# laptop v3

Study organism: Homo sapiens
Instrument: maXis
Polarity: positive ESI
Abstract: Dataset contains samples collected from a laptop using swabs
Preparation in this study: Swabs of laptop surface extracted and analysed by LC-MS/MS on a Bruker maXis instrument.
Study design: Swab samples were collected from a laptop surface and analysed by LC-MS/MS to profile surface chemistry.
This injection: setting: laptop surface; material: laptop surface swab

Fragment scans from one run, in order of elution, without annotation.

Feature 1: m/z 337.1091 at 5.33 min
105.0339 100
160.9887 100
106.0333 56
107.9783 51
105.0029 49
335.1948 46
179.0025 45
225.0806 41
123.0750 41
182.0125 41

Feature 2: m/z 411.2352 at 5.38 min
411.2376 100
147.1213 18
145.0620 17
351.1783 16
147.0442 16
170.0963 15
162.1035 15
187.0614 15
171.1015 15
232.1252 15

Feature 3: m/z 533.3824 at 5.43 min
533.3793 100
531.3652 43
191.1033 6
171.1237 6
407.1942 5
530.3469 5
191.0725 5
389.2353 5
115.0522 5
121.0736 5

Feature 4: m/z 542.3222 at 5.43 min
483.2476 100
542.3169 91
273.1046 80
104.1043 72
227.1215 69
484.2497 64
151.1084 62
233.1199 60
403.2451 58
261.1069 55

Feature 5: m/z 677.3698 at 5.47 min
677.3687 100
515.3170 18
365.2284 17
675.3939 11
347.0878 11
351.2125 9
365.1332 8
337.2226 7
125.0958 7
179.0840 7

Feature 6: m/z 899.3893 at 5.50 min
899.4000 100
779.3338 39
895.5836 30
367.2044 29
625.3499 27
839.3766 26
277.1850 25
209.1326 23
840.3869 23
337.2086 23

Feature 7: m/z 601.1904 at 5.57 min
331.1891 100
291.1931 63
332.1914 58
261.1068 56
599.3453 49
333.1998 47
601.1864 45
145.0986 43
461.3016 42
598.3251 39

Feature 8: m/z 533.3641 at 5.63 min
533.3671 100
531.3631 20
513.3691 2
261.1092 2
431.2784 2
215.1040 2
315.1498 2
291.1868 1
239.1379 1
145.0980 1

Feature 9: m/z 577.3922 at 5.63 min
577.3914 100
275.1303 5
575.3234 5
361.1935 4
261.1479 4
574.3239 3
319.1866 3
575.3658 3
159.1093 3
509.2312 2

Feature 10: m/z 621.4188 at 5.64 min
621.4182 100
619.3674 37
335.2194 33
227.1248 30
182.0768 25
291.1951 24
337.2260 22
575.3533 19
329.2109 19
157.1015 18

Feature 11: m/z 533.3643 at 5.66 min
533.3694 100
531.3627 43
347.2236 10
289.1849 6
415.2825 6
253.1457 5
263.1573 5
361.2301 5
530.3571 5
217.1211 5

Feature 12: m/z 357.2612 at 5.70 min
357.2593 100
165.0405 10
159.1494 9
171.0283 9
163.0720 8
159.1180 8
221.0886 8
293.1751 8
316.2367 8
235.1519 8

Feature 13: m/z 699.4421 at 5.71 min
699.4409 100
365.1339 8
511.3414 8
697.4337 8
681.4238 5
696.4393 5
215.1426 5
135.1148 4
357.1613 4
233.1276 4

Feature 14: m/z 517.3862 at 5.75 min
517.3824 100
515.3689 23
515.3127 15
93.0694 12
399.2072 10
457.3007 8
419.2763 7
159.0944 7
417.6894 7
192.0769 7

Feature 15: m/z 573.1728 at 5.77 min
573.1721 100
381.0912 5
571.3607 5
291.1935 5
451.1315 4
233.0768 4
171.1071 4
382.0957 3
385.2365 3
293.2043 3

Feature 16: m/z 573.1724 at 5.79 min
573.1736 100
571.3939 17
291.1953 15
385.2335 12
233.0775 8
159.1246 6
381.0854 6
559.3353 6
480.3299 6
261.1173 5

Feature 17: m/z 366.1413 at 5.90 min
366.1404 100
105.0332 54
243.0979 30
163.0712 8
244.1000 8
227.1889 8
121.0013 7
214.8418 7
224.7408 6
106.0368 6

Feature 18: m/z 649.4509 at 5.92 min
649.4492 100
365.1358 82
366.1387 20
647.4031 7
161.1336 5
367.1471 5
495.2554 5
173.1363 5
315.1985 4
419.2924 4

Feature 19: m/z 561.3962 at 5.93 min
561.3964 100
387.2226 4
427.3647 4
463.3679 3
107.0828 3
173.1327 3
291.1938 3
559.3673 3
279.2310 3
365.1410 3

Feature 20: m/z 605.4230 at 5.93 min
605.4216 100
365.1337 34
267.1566 15
366.1392 9
603.3845 8
602.4847 7
349.2021 4
243.0948 4
365.1826 4
319.2005 4

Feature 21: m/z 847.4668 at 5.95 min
847.4660 100
591.2233 21
659.3627 12
429.1737 10
685.4023 10
592.2313 9
405.1377 7
347.0960 7
184.0753 7
497.3086 6

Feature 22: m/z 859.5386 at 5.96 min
859.5410 100
773.4261 5
199.0910 4
184.0706 3
315.1816 3
463.2614 3
774.4606 3
227.1228 3
823.4188 3
517.3718 3

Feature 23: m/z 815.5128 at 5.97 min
815.5121 100
729.4028 6
171.0633 4
287.1473 3
375.1999 3
199.0951 3
551.3007 3
155.0669 3
567.2984 3
730.4071 3

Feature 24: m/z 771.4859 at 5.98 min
771.4854 100
685.3789 6
487.2316 4
215.0893 3
419.2217 2
301.1557 2
271.1556 2
507.2845 2
686.3792 2
435.2274 2

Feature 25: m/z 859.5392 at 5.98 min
859.5379 100
435.2142 8
375.2103 7
184.0725 7
773.4299 7
774.4337 7
856.5616 7
649.3873 7
501.3054 6
389.2470 6

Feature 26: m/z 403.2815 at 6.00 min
403.2837 100
111.0448 12
236.2484 7
233.0288 7
401.2658 7
193.1893 7
285.1868 6
101.0656 6
107.0843 6
143.0838 6

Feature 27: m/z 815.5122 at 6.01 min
815.5137 100
531.2438 10
419.2194 8
184.0735 7
463.2429 7
140.0764 6
729.4012 6
607.3765 6
271.1573 6
329.2005 5

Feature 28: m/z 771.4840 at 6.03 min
771.4830 100
109.0987 8
769.4922 6
349.2055 5
259.1051 5
217.1006 5
215.1011 5
493.3228 5
767.4916 5
471.2049 4

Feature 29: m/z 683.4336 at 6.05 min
683.4324 100
171.0635 3
680.4348 3
598.3187 3
243.1237 3
597.3257 3
184.0757 2
681.4373 2
185.0768 2
155.0691 2

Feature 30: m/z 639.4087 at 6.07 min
639.4080 100
184.0733 14
365.1339 8
553.2958 5
287.1446 4
199.0940 3
127.0354 3
125.0004 3
171.0636 3
391.1945 2

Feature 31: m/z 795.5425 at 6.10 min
795.5408 100
793.5016 2
227.1249 2
676.4648 2
675.4712 2
151.1090 2
793.4457 2
184.0721 2
365.1385 2
171.1140 1

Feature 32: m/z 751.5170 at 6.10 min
751.5150 100
749.4475 4
631.4362 2
184.0742 1
563.3493 1
632.4401 1
525.2783 1
748.4388 1
455.3078 1
209.0745 1

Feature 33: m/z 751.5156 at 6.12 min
751.5163 100
749.4383 4
749.5034 3
748.4694 2
184.0846 1
184.0696 1
631.4396 1
149.0898 1
193.1244 1
227.1269 1

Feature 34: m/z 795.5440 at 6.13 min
795.5427 100
303.1461 2
184.0692 1
107.0854 1
263.2354 1
303.1911 1
501.3161 1
163.0717 1
727.4421 1
119.0804 1

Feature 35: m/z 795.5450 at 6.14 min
795.5456 100
793.4846 2
793.4478 2
181.0964 1
482.2630 1
793.5292 1
497.3219 1
401.2612 1
127.0535 1
737.4425 1

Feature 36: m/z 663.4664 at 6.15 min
663.4667 100
184.0726 14
661.4402 4
365.1374 3
105.0690 1
124.9990 1
366.1377 1
389.1883 1
351.1933 1
185.0781 1

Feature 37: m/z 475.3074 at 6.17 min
475.3071 100
473.3426 11
473.2874 3
107.0836 2
209.1205 2
472.3079 2
329.2008 2
400.3139 2
226.1324 2
335.2245 1

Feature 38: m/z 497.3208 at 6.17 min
497.3206 100
495.3421 9
495.2950 3
109.1097 2
301.1836 2
494.2931 2
261.1043 2
283.1507 2
316.2199 2
494.8169 2

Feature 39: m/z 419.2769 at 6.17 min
419.2753 100
261.1883 10
293.1317 9
281.1399 9
350.2214 9
381.6967 9
140.0686 8
351.2045 8
135.0497 8
107.0847 8

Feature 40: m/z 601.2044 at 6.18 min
601.2038 100
381.0938 42
233.0786 34
479.1684 16
480.1692 10
382.1007 9
599.4210 7
421.1252 6
105.0336 5
243.1008 4

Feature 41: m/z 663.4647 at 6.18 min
663.4655 100
365.1358 4
184.0730 3
319.2199 2
661.3896 1
475.3269 1
366.1438 1
661.4261 1
154.0848 1
660.4297 1

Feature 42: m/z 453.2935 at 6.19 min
453.2923 100
451.3025 3
450.2878 2
451.2710 2
296.1965 2
221.1394 2
199.1127 1
209.1019 1
450.3281 1
186.1322 1

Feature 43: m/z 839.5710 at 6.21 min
839.5699 100
837.5315 2
273.1221 1
369.2328 1
836.5206 1
707.4858 1
137.0605 1
365.1896 1
227.1239 1
375.2358 1

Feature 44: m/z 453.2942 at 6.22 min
453.2951 100
451.2987 7
227.1290 3
185.1344 3
299.1574 3
451.2676 3
237.1465 3
425.3239 3
191.0971 2
107.1143 2

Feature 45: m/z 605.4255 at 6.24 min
605.4230 100
603.3829 8
603.4319 7
214.1666 6
337.1006 5
175.0757 5
365.1345 5
243.1218 5
417.2298 5
322.2024 4

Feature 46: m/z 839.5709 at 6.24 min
839.5716 100
455.2377 2
835.5634 2
837.5345 2
203.1035 2
751.5146 2
373.2039 2
501.3178 2
837.5441 2
443.1507 2

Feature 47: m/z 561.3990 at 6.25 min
561.3989 100
559.3594 3
207.1049 2
265.1373 2
373.2276 2
421.2521 2
375.2511 2
163.0786 2
319.2211 2
249.1947 1

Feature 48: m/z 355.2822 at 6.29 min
355.2796 100
130.0544 12
141.0753 12
353.2518 12
170.0678 12
266.0505 11
133.0444 11
342.9911 11
126.0915 11
129.0675 10

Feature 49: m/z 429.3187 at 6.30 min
429.3184 100
131.0858 2
119.0829 1
121.0647 1
147.1067 1
241.1392 1
257.1830 1
277.0368 1
269.2938 1
387.4206 1

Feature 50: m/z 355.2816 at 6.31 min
355.2826 100
353.2654 14
182.1306 13
209.0500 11
144.0930 11
147.1164 10
155.1041 10
223.0893 9
224.0616 9
248.1747 9

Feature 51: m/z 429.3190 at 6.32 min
429.3185 100
347.7841 3
158.1153 2
159.0743 2
96.0628 2
281.1430 2
183.1191 2
145.1000 2
80.8922 2
103.0539 2

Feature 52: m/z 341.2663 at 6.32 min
341.2665 100
105.0318 23
293.2131 8
230.0333 7
247.2390 7
275.1635 6
147.0779 6
211.1446 6
233.0713 6
192.0164 6

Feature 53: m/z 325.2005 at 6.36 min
325.1969 100
269.1358 12
99.0047 8
133.9796 8
174.0508 8
95.0792 8
145.9803 7
105.0663 6
140.0379 6
293.1213 6

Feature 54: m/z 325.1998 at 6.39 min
269.1343 100
159.1146 63
254.1847 53
168.1026 46
251.1376 46
161.1250 44
179.0070 42
213.0675 42
150.8078 40
242.1903 38

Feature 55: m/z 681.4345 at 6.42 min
681.4343 100
351.2510 54
678.4864 34
184.0706 28
679.4482 28
352.2547 20
353.1771 17
493.3321 13
353.2607 9
161.1334 9

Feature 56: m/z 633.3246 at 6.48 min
633.3246 100
631.4138 32
630.2369 32
513.3843 23
317.1703 19
240.1431 16
142.9369 15
515.3870 14
514.3742 14
508.1900 14

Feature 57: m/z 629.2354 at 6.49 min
629.2344 100
261.1093 31
409.1212 29
627.4135 26
317.1732 26
507.2041 23
626.3865 17
147.0804 17
199.1483 16
311.2617 15

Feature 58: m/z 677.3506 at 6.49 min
677.3500 100
184.0733 45
675.4528 24
557.4048 21
265.0985 15
433.2328 10
366.1386 9
355.2844 9
281.2012 9
663.4465 9

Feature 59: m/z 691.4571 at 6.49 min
691.4633 100
689.4403 15
689.5070 8
119.0863 7
532.3723 7
345.2007 7
688.4772 7
675.5129 6
265.1787 6
399.2442 6

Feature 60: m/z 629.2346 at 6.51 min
629.2343 100
261.1112 50
409.1243 37
507.1986 31
317.1708 23
410.1268 18
311.2545 12
133.1027 10
262.1097 10
336.1906 10
